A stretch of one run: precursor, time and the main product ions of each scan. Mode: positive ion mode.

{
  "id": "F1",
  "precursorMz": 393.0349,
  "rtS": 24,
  "mz": [88.1139, 138.9730, 142.9424, 156.9825, 174.9924, 193.0021, 256.9965, 272.0990, 275.0102, 293.0184],
  "intensity": [23, 8, 7, 100, 61, 34, 10, 4, 26, 10]
}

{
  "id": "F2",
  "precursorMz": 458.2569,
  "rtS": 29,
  "mz": [88.1137, 89.1177, 120.9677, 142.9373, 164.9244, 175.2161, 176.2183, 208.0701, 211.1973],
  "intensity": [100, 14, 5, 4, 6, 11, 5, 3, 8]
}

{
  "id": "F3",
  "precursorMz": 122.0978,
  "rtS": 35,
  "mz": [77.0404, 78.0442, 79.0560, 80.0589, 95.0505, 103.0557, 104.0594, 105.0460, 105.0713, 106.0741],
  "intensity": [50, 6, 37, 6, 17, 72, 12, 28, 100, 13]
}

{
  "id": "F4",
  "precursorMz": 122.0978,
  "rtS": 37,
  "mz": [77.0405, 78.0444, 79.0559, 95.0505, 103.0556, 104.0599, 105.0460, 105.0713, 106.0492, 106.0748],
  "intensity": [52, 4, 36, 15, 64, 10, 32, 100, 3, 12]
}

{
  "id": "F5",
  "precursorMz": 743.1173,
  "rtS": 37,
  "mz": [105.0712, 122.0978, 622.0294, 623.0328],
  "intensity": [15, 16, 100, 14]
}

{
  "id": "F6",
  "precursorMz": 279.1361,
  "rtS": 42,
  "mz": [84.9638, 105.0710, 106.0732, 116.0770, 119.0158, 119.0507, 122.0991, 123.0788, 136.0741, 219.0589],
  "intensity": [6, 100, 6, 10, 6, 12, 18, 7, 15, 9]
}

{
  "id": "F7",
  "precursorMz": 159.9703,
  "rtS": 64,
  "mz": [91.0562, 115.0555, 117.0711, 127.0554, 128.0516, 142.0665, 143.0741, 144.0817, 145.0852, 155.0618],
  "intensity": [7, 18, 20, 6, 4, 4, 36, 100, 5, 10]
}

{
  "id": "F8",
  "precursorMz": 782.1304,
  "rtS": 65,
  "mz": [144.0820, 145.0851, 161.1089, 622.0288],
  "intensity": [100, 13, 19, 18]
}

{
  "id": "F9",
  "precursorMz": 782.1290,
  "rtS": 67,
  "mz": [144.0820, 145.0855, 161.1086, 622.0292],
  "intensity": [100, 11, 19, 18]
}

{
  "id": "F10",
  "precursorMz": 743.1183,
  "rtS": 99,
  "mz": [105.0712, 122.0982, 327.0327, 540.0170, 558.0161, 622.0280, 623.0272, 624.0244],
  "intensity": [15, 25, 3, 4, 4, 100, 20, 3]
}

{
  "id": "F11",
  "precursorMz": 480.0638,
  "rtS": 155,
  "mz": [99.0469, 107.0499, 114.0339, 122.0272, 127.0412, 155.0348, 173.0472, 187.0070, 188.0100, 205.0194],
  "intensity": [9, 71, 8, 13, 24, 100, 11, 50, 9, 9]
}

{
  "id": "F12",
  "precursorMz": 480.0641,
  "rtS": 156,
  "mz": [107.0505, 108.0540, 122.0288, 127.0398, 155.0356, 156.0385, 173.0463, 187.0071, 188.0098, 205.0181],
  "intensity": [72, 7, 12, 20, 100, 5, 8, 52, 8, 7]
}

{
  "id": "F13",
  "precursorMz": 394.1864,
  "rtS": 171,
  "mz": [86.0982, 114.1041, 156.1145, 168.0072, 190.0643, 236.0700, 238.0666, 244.2142, 245.2184, 394.1865],
  "intensity": [14, 39, 15, 18, 13, 51, 17, 100, 11, 33]
}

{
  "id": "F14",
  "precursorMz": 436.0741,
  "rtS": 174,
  "mz": [107.0511, 108.0539, 136.0757, 155.0354, 186.1351, 187.0075, 199.1566, 213.1702, 228.1967, 244.2121],
  "intensity": [52, 11, 13, 26, 31, 34, 100, 11, 22, 16]
}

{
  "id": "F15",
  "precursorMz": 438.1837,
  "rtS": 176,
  "mz": [186.1369, 199.1566, 200.1592, 213.1713, 228.1953, 229.1370, 244.2150, 289.1547, 340.1976, 438.1835],
  "intensity": [22, 100, 13, 12, 17, 6, 15, 8, 4, 15]
}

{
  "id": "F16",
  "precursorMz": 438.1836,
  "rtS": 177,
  "mz": [114.1033, 186.1361, 199.1565, 200.1606, 213.1732, 228.1952, 229.1343, 244.2143, 289.1551, 438.1835],
  "intensity": [4, 23, 100, 12, 11, 11, 5, 15, 6, 14]
}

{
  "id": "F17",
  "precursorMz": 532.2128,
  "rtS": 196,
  "mz": [228.1020, 243.1146, 285.1239, 286.1303, 287.1386, 303.1357, 304.1433, 305.1501, 393.1819, 411.1894],
  "intensity": [15, 40, 58, 27, 42, 100, 47, 20, 22, 35]
}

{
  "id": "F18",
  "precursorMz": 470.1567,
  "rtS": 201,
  "mz": [86.0970, 186.1371, 199.1560, 213.1696, 228.1935, 244.2145, 245.2167, 270.1917, 340.1994, 470.1568],
  "intensity": [7, 22, 91, 9, 20, 100, 24, 8, 12, 23]
}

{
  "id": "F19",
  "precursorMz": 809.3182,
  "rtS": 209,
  "mz": [155.0840, 185.0558, 229.1566, 230.1611, 242.0807, 286.1807, 396.1614, 527.2473, 581.1704, 809.3210],
  "intensity": [12, 9, 100, 9, 18, 10, 11, 9, 11, 12]
}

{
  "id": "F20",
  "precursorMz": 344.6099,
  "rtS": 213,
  "mz": [123.0824, 126.0228, 135.0816, 136.0849, 137.0983, 159.1172, 163.0766, 164.0791, 177.1284, 191.1434],
  "intensity": [5, 5, 100, 10, 24, 6, 33, 5, 53, 22]
}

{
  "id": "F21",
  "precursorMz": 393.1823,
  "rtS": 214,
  "mz": [120.0824, 122.0606, 212.1067, 213.1142, 226.1241, 227.1287, 271.1216, 272.1255, 393.1860],
  "intensity": [6, 5, 19, 3, 24, 4, 100, 33, 6]
}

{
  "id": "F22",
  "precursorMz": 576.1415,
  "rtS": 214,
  "mz": [382.1003, 383.1083, 384.1151, 385.1196, 400.1124, 401.1173, 402.1236, 418.1267, 419.1267, 576.1440],
  "intensity": [73, 14, 13, 5, 100, 16, 9, 6, 4, 4]
}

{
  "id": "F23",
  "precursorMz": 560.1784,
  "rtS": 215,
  "mz": [148.0059, 173.9874, 177.1286, 185.1404, 219.1395, 220.1438, 346.1516, 366.1368, 367.1390, 368.1366],
  "intensity": [47, 5, 10, 8, 100, 6, 6, 33, 10, 8]
}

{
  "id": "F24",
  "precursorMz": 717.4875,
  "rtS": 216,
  "mz": [307.1167, 576.2637, 715.4794, 717.4890],
  "intensity": [36, 5, 4, 100]
}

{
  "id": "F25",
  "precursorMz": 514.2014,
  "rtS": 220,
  "mz": [107.0506, 271.1071, 272.1158, 287.1395, 288.1441, 378.1582, 379.1617, 393.1813, 394.1841, 395.1925],
  "intensity": [17, 12, 23, 60, 11, 54, 15, 100, 36, 8]
}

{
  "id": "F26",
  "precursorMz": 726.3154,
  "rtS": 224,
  "mz": [180.1035, 182.0860, 241.0642, 299.1371, 301.1561, 302.1583, 420.1573, 422.1745, 423.1784, 482.2304],
  "intensity": [22, 5, 5, 5, 100, 17, 16, 18, 5, 9]
}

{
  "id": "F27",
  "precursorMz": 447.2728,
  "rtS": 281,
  "mz": [95.0856, 109.1022, 120.0816, 137.0508, 445.2644, 447.2739],
  "intensity": [5, 5, 5, 5, 20, 100]
}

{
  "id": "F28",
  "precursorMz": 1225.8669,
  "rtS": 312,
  "mz": [355.2644, 356.2677, 373.2752, 374.2782, 391.2851, 799.5708, 800.5745, 817.5817, 818.5844, 819.5875],
  "intensity": [81, 27, 100, 49, 14, 17, 9, 41, 30, 8]
}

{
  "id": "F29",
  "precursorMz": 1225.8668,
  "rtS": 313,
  "mz": [355.2647, 356.2678, 373.2751, 374.2786, 375.2815, 391.2854, 799.5712, 800.5743, 817.5813, 818.5845],
  "intensity": [60, 16, 100, 27, 4, 7, 7, 3, 21, 12]
}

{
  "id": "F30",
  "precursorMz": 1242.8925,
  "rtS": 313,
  "mz": [355.2647, 373.2754, 374.2779, 391.2853, 426.3229, 427.3262, 431.2787, 817.5817, 818.5852, 839.5632],
  "intensity": [42, 100, 24, 13, 91, 22, 63, 35, 19, 15]
}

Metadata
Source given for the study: fish gut microbiome
Mass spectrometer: maXis
Method: maXis LC-MS/MS
Material: gut microbiome culture with seaweed
Dataset: Seaweed Digestion Cultures
Keywords: fish, seaweed, metabolomics
Accession: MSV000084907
